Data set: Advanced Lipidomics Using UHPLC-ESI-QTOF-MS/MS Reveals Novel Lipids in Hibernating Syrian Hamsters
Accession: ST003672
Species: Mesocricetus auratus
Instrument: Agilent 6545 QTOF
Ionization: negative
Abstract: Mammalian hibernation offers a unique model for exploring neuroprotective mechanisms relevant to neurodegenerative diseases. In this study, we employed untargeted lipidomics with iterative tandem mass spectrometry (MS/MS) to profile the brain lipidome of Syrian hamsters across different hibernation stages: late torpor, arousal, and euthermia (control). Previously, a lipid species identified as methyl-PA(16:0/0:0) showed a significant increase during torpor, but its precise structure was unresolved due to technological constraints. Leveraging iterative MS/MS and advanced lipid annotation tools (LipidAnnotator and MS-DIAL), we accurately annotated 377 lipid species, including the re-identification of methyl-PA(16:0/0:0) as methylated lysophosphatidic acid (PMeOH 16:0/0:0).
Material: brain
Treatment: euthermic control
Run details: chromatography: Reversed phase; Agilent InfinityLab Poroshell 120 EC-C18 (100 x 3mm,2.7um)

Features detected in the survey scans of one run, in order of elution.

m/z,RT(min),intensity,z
351.232,3.94,1.0e3,-
102.974,3.94,9.5e2,-
363.290,3.95,9.2e2,-
627.556,3.96,2.6e3,1
817.270,3.96,1.1e3,-
423.294,3.96,1.1e3,-
693.277,3.97,2.2e3,1
421.298,3.97,1.8e3,-
569.266,3.97,1.5e3,-
393.267,3.97,1.2e3,1
405.259,3.97,1.1e3,-
341.222,3.97,1.1e3,-
493.338,3.97,9.6e2,-
691.553,3.98,4.6e3,1
611.276,3.98,4.2e3,1
589.517,3.98,3.5e3,1
703.573,3.98,3.1e3,1
689.557,3.98,2.7e3,1
671.520,3.98,2.4e3,1
391.261,3.98,2.3e3,1
407.281,3.98,2.1e3,1
753.523,3.98,1.8e3,1
349.273,3.98,1.7e3,-
509.431,3.98,1.6e3,1
487.261,3.98,1.6e3,1
555.260,3.98,1.5e3,-
835.526,3.98,1.4e3,1
473.265,3.98,1.1e3,-
393.336,3.98,1.1e3,1
651.268,3.98,1.0e3,1
917.527,3.98,8.7e2,1
959.517,3.98,7.4e2,-
529.273,3.99,6.4e3,1
368.241,3.99,2.9e3,1
379.253,3.99,2.3e3,1
1204.265,3.99,2.1e3,1
735.267,3.99,1.4e3,1
479.372,3.99,9.5e2,1
571.261,3.99,9.1e2,-
495.334,3.99,8.5e2,-
541.368,3.99,8.3e2,-
622.515,3.99,7.5e2,-
610.577,4.00,1.4e3,1
386.327,4.01,6.4e3,1
331.275,4.02,7.5e2,-
379.321,4.04,8.4e2,-
373.297,4.05,2.3e3,1
439.320,4.05,9.7e2,1
178.944,4.07,1.4e3,-
517.298,4.07,1.1e3,-
146.966,4.08,2.6e3,-
419.352,4.09,2.6e3,1
491.358,4.09,1.6e3,1
637.290,4.09,1.1e3,1
391.282,4.10,5.1e3,1
407.275,4.10,2.5e3,-
555.287,4.10,1.6e3,-
369.300,4.10,1.5e3,-
239.065,4.10,1.1e3,-
717.569,4.10,8.9e2,1
473.286,4.10,1.9e3,1
394.257,4.10,7.4e2,-
156.942,4.11,1.1e3,-
412.343,4.12,2.8e3,1
405.336,4.13,1.5e3,-
357.291,4.13,9.5e2,1
469.299,4.14,1.2e3,-
213.185,4.14,7.6e2,-
265.253,4.15,1.6e3,-
375.266,4.15,1.3e3,-
433.291,4.15,9.1e2,-
385.293,4.16,8.3e2,-
468.281,4.17,2.1e3,-
423.309,4.19,2.0e3,-
534.356,4.19,1.3e3,-
667.588,4.19,1.2e3,1
613.540,4.20,6.2e3,1
403.304,4.20,3.5e3,-
437.274,4.20,1.3e3,-
425.305,4.20,1.2e3,1
424.311,4.20,9.8e2,-
477.288,4.20,8.2e2,-
405.296,4.20,1.3e3,1
451.327,4.20,1.2e3,-
186.113,4.21,7.7e2,-
465.357,4.23,8.8e2,-
941.003,4.24,4.8e3,1
655.424,4.24,7.2e2,-
551.007,4.25,7.9e2,-
495.368,4.25,7.2e2,-
355.321,4.25,1.9e3,-
170.832,4.26,2.0e3,-
439.319,4.26,8.3e2,-
443.337,4.28,4.3e3,1
719.148,4.29,1.0e3,-
381.337,4.30,2.2e3,1
450.305,4.30,1.5e3,-
385.311,4.30,7.6e2,-
297.047,4.30,5.5e3,1
451.301,4.30,3.5e3,1
293.177,4.30,3.1e3,-
439.270,4.30,2.9e3,1
457.226,4.30,1.3e3,1
492.970,4.30,9.5e2,-
528.963,4.30,8.4e2,-
364.958,4.30,8.0e2,-
610.966,4.30,7.5e2,-
511.016,4.31,3.8e3,1
466.309,4.31,3.8e3,-
347.010,4.31,3.5e3,1
297.152,4.31,3.1e3,1
593.020,4.31,2.9e3,-
469.026,4.31,2.9e3,1
116.928,4.31,2.6e3,-
438.276,4.31,2.1e3,-
743.601,4.31,1.9e3,1
759.560,4.31,1.8e3,1
431.337,4.31,1.7e3,-
182.970,4.31,1.6e3,-
508.355,4.31,1.2e3,1
574.973,4.31,1.0e3,-
471.001,4.31,9.5e2,-
150.009,4.31,9.4e2,-
633.013,4.31,8.8e2,-
485.272,4.31,8.4e2,-
151.006,4.31,8.1e2,-
485.307,4.31,8.0e2,-
461.271,4.31,7.9e2,-
120.923,4.31,7.7e2,-
656.976,4.31,7.5e2,-
698.963,4.31,7.3e2,-
424.310,4.32,4.6e3,-
319.230,4.32,4.0e3,1
305.022,4.32,3.2e3,1
402.307,4.32,3.2e3,-
477.288,4.32,2.8e3,1
265.147,4.32,2.7e3,1
101.933,4.32,2.7e3,-
429.013,4.32,2.1e3,-
422.313,4.32,2.1e3,-
722.598,4.32,2.1e3,-
715.608,4.32,1.8e3,1
763.608,4.32,1.6e3,1
183.005,4.32,1.6e3,-
345.014,4.32,1.3e3,-
418.219,4.32,1.2e3,-
309.173,4.32,1.2e3,-
799.010,4.32,1.1e3,-
683.582,4.32,9.8e2,-
102.932,4.32,9.8e2,-
717.008,4.32,9.4e2,-
553.003,4.32,9.3e2,-
841.001,4.32,8.3e2,-
387.025,4.33,4.1e3,-
487.267,4.33,1.8e3,1
675.021,4.33,1.6e3,-
427.018,4.33,1.4e3,-
306.995,4.33,1.1e3,-
132.923,4.33,1.0e3,-
294.180,4.33,9.6e2,-
441.032,4.33,8.8e2,-
430.982,4.33,7.7e2,-
469.305,4.34,3.3e3,-
551.012,4.34,1.4e3,-
1024.040,4.35,2.1e3,1
580.395,4.35,1.1e3,1
468.302,4.35,6.4e3,-
519.281,4.37,8.0e2,-
444.261,4.38,9.2e2,-
401.337,4.39,4.8e3,1
383.315,4.40,1.7e3,-
691.552,4.40,7.8e2,-
455.278,4.41,1.0e3,-
407.352,4.43,1.1e3,-
461.334,4.43,8.9e2,-
207.138,4.46,7.2e2,-
323.295,4.47,4.5e3,1
169.983,4.47,1.1e3,-
200.892,4.48,1.0e3,-
147.004,4.50,2.3e3,-
228.938,4.51,2.5e3,-
361.310,4.55,4.7e3,1
468.281,4.55,2.7e3,-
431.337,4.55,2.2e3,1
1062.019,4.56,8.3e2,2
469.352,4.57,7.6e2,-
397.332,4.59,3.2e3,1
543.383,4.59,1.6e3,1
369.336,4.59,8.6e2,-
168.835,4.60,1.4e3,-
146.966,4.60,2.6e3,-
236.078,4.61,3.4e3,-
143.991,4.61,2.0e3,-
130.944,4.64,9.3e2,-
349.311,4.65,7.5e2,-
569.400,4.66,1.0e3,1
412.351,4.67,1.1e3,-
223.022,4.69,2.7e3,1
915.597,4.71,2.4e3,1
387.326,4.71,7.7e2,-
